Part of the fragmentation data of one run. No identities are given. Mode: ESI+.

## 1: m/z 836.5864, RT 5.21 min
184.0727, 102; 576.5101, 68; 651.5398, 31; 778.5383, 999; 836.5839, 473

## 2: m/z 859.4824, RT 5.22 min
59.0626, 76; 184.0739, 36; 377.3042, 14; 385.2616, 13; 457.2067, 34; 503.1873, 309; 521.2101, 33; 599.4879, 14; 599.5087, 105; 656.5684, 25
673.5043, 13; 674.5144, 33; 674.5414, 23; 797.4715, 36; 799.5093, 70; 800.5894, 18; 801.5942, 117; 841.6065, 28; 842.5631, 37; 859.4863, 999

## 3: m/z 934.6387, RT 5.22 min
415.1735, 46; 471.2372, 62; 527.2983, 109; 563.2214, 27; 581.2352, 63; 583.3618, 19; 619.2836, 28; 637.2999, 83; 639.4246, 24; 675.3551, 55
693.3593, 116; 731.4125, 77; 749.4214, 210; 787.4736, 19; 805.4839, 57; 805.5275, 10; 843.5604, 12; 861.5361, 10; 861.5658, 12; 874.4555, 9
899.6052, 13; 934.6409, 999

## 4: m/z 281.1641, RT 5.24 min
121.0278, 58; 122.0318, 40; 123.0344, 39; 149.0231, 565; 150.0266, 789; 151.0283, 999; 205.0835, 42; 206.0954, 76; 207.0914, 173; 281.1652, 253

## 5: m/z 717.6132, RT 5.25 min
184.0725, 999; 185.0781, 67; 616.1836, 49; 700.4534, 39

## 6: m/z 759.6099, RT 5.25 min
184.0722, 265; 574.4877, 96; 618.5248, 49; 701.5612, 999

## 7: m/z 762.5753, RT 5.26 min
184.0733, 156; 704.5223, 999; 762.5750, 196

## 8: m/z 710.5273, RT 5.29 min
59.0646, 11; 88.1148, 10; 184.0703, 14; 397.2374, 9; 521.4591, 114; 523.4716, 14; 524.4738, 9; 524.4895, 7; 525.4786, 23; 527.4644, 19
561.4613, 6; 569.4482, 36; 569.4948, 8; 622.3597, 14; 623.3442, 7; 651.4489, 60; 693.4144, 9; 710.5318, 999

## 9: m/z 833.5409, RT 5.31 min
163.1131, 22; 179.1066, 103; 217.1589, 60; 219.1750, 363; 235.1698, 103; 260.1668, 22; 346.1802, 67; 362.1696, 52; 524.2673, 19; 552.3503, 18
564.3455, 129; 580.3273, 21; 648.3287, 28; 648.4875, 20; 648.5184, 24; 686.3726, 15; 742.4429, 24; 770.4918, 16; 773.4377, 17; 782.5020, 25
799.5106, 46; 833.5433, 999

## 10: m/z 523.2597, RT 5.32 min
107.0472, 50; 131.0488, 34; 131.0831, 37; 132.1363, 10; 144.0572, 33; 145.0642, 30; 147.0816, 11; 159.0132, 11; 159.0252, 33; 159.0798, 319
165.0912, 17; 215.0860, 115; 253.1208, 53; 271.1477, 18; 431.3465, 14; 463.3946, 14; 487.4634, 24; 505.4606, 49; 523.2594, 999

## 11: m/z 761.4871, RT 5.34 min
219.1736, 56; 339.2949, 31; 575.5092, 117; 576.5085, 999; 632.3205, 32

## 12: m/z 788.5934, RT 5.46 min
184.0727, 142; 599.5018, 108; 730.5372, 999; 788.5901, 198

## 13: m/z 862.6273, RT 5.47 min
184.0726, 104; 804.5538, 999

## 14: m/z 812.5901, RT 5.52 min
184.0732, 114; 625.5176, 126; 626.5209, 188; 627.5267, 999; 754.5388, 792

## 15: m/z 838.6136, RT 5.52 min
184.0730, 140; 649.5177, 130; 780.5540, 999

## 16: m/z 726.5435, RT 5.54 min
184.0721, 129; 521.4581, 23; 537.4863, 249; 543.4360, 53; 667.4338, 53; 709.4963, 10; 709.5229, 12; 726.5335, 999

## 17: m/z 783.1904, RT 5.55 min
184.0726, 999; 185.0750, 385; 186.0768, 207; 282.2788, 50; 329.3270, 60; 340.2938, 44; 598.4885, 47; 642.5321, 79; 783.1897, 942

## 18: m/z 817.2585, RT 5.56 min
59.0628, 67; 179.1062, 28; 184.0729, 68; 219.1728, 73; 313.2741, 154; 314.2783, 105; 339.2888, 329; 340.2931, 271; 363.2908, 259; 364.2926, 276
366.3076, 24; 389.3047, 122; 390.3078, 150; 626.5329, 22; 628.5305, 87; 730.5382, 235; 759.5725, 58; 764.5316, 20; 782.5426, 123; 799.5410, 20
800.5532, 423; 817.2560, 999

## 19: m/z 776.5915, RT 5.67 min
184.0720, 157; 339.2889, 974; 340.2923, 967; 604.5385, 65; 718.5369, 999; 758.5402, 70

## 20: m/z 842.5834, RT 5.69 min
59.0630, 51; 339.2894, 549; 389.3048, 518; 653.5463, 25; 807.5484, 61; 825.5632, 218; 842.5807, 999

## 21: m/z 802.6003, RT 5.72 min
219.1741, 999; 220.1775, 465; 744.5550, 68; 785.5264, 260

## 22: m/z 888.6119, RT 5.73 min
611.5356, 999; 830.5675, 169; 871.5660, 342; 888.6165, 96

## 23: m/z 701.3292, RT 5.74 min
184.0740, 999; 560.4805, 113

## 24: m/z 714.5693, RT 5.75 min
184.0729, 411; 542.4934, 222; 573.4900, 452; 666.4877, 354; 667.4862, 77; 703.5756, 999; 704.5803, 221

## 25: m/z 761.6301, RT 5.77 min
184.0731, 231; 576.5078, 47; 703.5768, 999; 761.6242, 173

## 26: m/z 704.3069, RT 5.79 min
86.0977, 36; 124.9999, 87; 184.0725, 999; 184.9617, 31; 185.0750, 456; 686.5684, 209; 702.3317, 86

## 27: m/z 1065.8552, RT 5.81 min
184.0727, 145; 542.4927, 48; 666.4773, 119; 703.5756, 999; 704.5800, 178; 706.5351, 33; 707.5374, 30; 725.5546, 664; 726.5597, 141; 1065.8506, 196

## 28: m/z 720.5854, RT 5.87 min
184.0733, 243; 185.0763, 32; 186.0781, 10; 336.2304, 67; 361.2745, 10; 385.2744, 165; 508.2858, 11; 535.5087, 14; 558.5334, 10; 579.4814, 50
720.5792, 999

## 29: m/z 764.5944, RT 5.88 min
184.0732, 270; 577.5215, 134; 578.5245, 166; 579.5266, 808; 623.5055, 389; 706.5383, 999

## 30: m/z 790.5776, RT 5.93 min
184.0729, 146; 369.3534, 36; 732.5546, 999

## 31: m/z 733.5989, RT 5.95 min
86.0975, 41; 124.9999, 99; 184.0724, 999; 185.0749, 429; 731.2191, 145

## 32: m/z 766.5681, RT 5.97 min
184.0732, 213; 577.5206, 508; 625.5115, 23; 749.5318, 42; 766.5774, 999

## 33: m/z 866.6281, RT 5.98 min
184.0733, 144; 807.5800, 46; 808.5804, 377; 866.6300, 999

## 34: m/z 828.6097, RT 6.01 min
146.9799, 32; 184.0721, 141; 623.4998, 90; 643.5867, 33; 645.4855, 929; 769.4788, 999; 770.5677, 108

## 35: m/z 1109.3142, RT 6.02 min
184.0720, 113; 571.4599, 31; 695.4608, 98; 705.6119, 40; 706.5889, 37; 720.5615, 37; 727.5550, 51; 727.5926, 35; 732.5526, 891; 733.5602, 265
754.5384, 999; 755.5275, 275; 1109.3202, 466

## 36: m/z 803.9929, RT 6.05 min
146.9809, 51; 184.0719, 316; 414.2805, 34; 577.5251, 44; 599.5044, 106; 605.5419, 101; 615.5397, 57; 619.5688, 47; 621.4869, 947; 717.6046, 56
720.5339, 55; 732.5530, 64; 744.5810, 30; 745.4807, 999; 746.5542, 30; 746.6294, 32; 758.5758, 335; 759.5690, 45; 780.5385, 63; 782.5787, 163
783.5774, 100; 784.5656, 40

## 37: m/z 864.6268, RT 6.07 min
184.0722, 99; 522.5234, 104; 540.5373, 185; 679.5637, 183; 806.5687, 999; 864.6191, 531

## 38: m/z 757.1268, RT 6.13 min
124.9971, 44; 184.0735, 999; 185.0762, 115; 186.0752, 35; 339.2886, 31; 567.5223, 121; 575.4921, 54; 616.5349, 105; 732.5217, 46; 733.5505, 324
754.5200, 93; 755.5500, 140

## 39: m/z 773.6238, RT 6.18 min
184.0727, 265; 385.2748, 231; 386.2760, 322; 388.2620, 141; 389.2660, 112; 508.2838, 15; 509.2905, 16; 549.4868, 65; 631.5060, 13; 632.5122, 158
720.5566, 59; 721.5566, 52; 755.5175, 27; 773.6140, 999

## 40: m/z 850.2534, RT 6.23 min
184.0727, 25; 223.0633, 38; 266.9975, 52; 281.0501, 101; 297.0796, 33; 341.0175, 118; 355.0689, 410; 371.0984, 343; 415.0362, 19; 429.0892, 155
445.1197, 169; 503.1093, 45; 519.1357, 33; 577.1270, 22; 577.5198, 23; 651.5324, 457; 665.5511, 149; 768.5405, 22; 792.5889, 159; 808.5881, 22
815.2129, 136; 850.2526, 999

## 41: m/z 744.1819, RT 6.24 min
170.0565, 57; 184.0725, 265; 575.5047, 999; 600.5022, 30; 601.5122, 219; 602.5130, 146; 603.5131, 556; 701.4531, 116

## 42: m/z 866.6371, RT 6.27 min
184.0733, 131; 808.5865, 999; 866.6324, 556

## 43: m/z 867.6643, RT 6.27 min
184.0723, 142; 784.5886, 59; 808.5859, 73; 809.5903, 999

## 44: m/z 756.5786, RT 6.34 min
184.0730, 105; 329.3261, 48; 615.5583, 498; 697.4786, 19; 756.5832, 999

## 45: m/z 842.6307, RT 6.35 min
184.0730, 167; 784.5869, 302; 842.6269, 999

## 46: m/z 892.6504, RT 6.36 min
184.0741, 154; 834.6047, 999; 892.6437, 915

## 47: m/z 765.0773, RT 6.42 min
579.5345, 244; 580.5385, 999; 624.5096, 30

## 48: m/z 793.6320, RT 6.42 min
184.0733, 258; 185.0766, 40; 608.5611, 55; 651.5359, 77; 652.5380, 999; 734.5708, 33; 735.5732, 370

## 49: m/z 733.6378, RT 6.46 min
124.9996, 38; 184.0728, 999; 185.0758, 67

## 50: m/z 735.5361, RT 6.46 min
86.0972, 45; 124.9999, 102; 184.0725, 999; 184.8562, 67; 184.9610, 58; 185.0748, 432; 479.3325, 39; 496.3399, 35; 497.3433, 69; 552.5073, 33
733.2285, 204

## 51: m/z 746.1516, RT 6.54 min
184.0731, 999; 185.0764, 183; 186.0782, 62

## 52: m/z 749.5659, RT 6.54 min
184.0733, 34; 266.2841, 37; 279.2685, 40; 280.2729, 31; 364.2623, 486; 365.2659, 371; 385.2750, 766; 386.2788, 999; 508.2817, 44; 509.2872, 78
607.5129, 31; 608.5129, 449; 731.5184, 78

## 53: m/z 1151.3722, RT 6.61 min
184.0723, 99; 599.5044, 33; 723.4779, 60; 723.5130, 48; 724.5204, 40; 760.5848, 819; 761.5843, 299; 782.5682, 999; 783.5545, 85; 783.5858, 128
795.5935, 33; 1151.3613, 217

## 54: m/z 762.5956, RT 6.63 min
124.9997, 14; 184.0729, 264; 185.0759, 142; 186.0776, 71; 577.5164, 24; 760.1552, 22; 762.5900, 999

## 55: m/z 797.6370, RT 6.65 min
184.0728, 999; 185.0760, 264; 186.0778, 182; 625.5181, 80; 628.5333, 103; 656.5860, 124; 724.5303, 44; 749.5134, 112; 786.6001, 800; 787.6013, 251

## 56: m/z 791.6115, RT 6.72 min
605.5488, 117; 606.5538, 999

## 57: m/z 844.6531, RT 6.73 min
184.0726, 125; 786.6002, 999; 787.5975, 36; 844.6490, 257

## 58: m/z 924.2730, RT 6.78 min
207.0309, 10; 221.0852, 13; 223.0630, 25; 266.9990, 36; 281.0508, 74; 297.0828, 24; 341.0186, 109; 355.0707, 314; 356.0708, 10; 371.1018, 293
415.0382, 13; 429.0892, 262; 445.1210, 192; 503.1093, 41; 519.1368, 38; 577.1286, 11; 651.1503, 13; 837.6235, 16; 889.2343, 163; 924.2718, 999

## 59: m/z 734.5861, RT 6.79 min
184.0730, 198; 593.5745, 578; 734.5792, 999

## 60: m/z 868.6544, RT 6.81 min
184.0727, 109; 683.5892, 71; 810.6014, 999; 868.6431, 536

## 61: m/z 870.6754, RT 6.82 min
184.0725, 183; 787.6025, 35; 812.6151, 999

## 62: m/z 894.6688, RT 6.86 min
184.0736, 149; 836.6119, 743; 837.6165, 33; 894.6619, 999

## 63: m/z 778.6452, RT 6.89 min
184.0729, 138; 364.2592, 51; 365.2649, 58; 388.2943, 49; 389.2986, 30; 413.3033, 69; 414.3079, 133; 415.3124, 98; 593.5614, 62; 637.5565, 999
720.5898, 860

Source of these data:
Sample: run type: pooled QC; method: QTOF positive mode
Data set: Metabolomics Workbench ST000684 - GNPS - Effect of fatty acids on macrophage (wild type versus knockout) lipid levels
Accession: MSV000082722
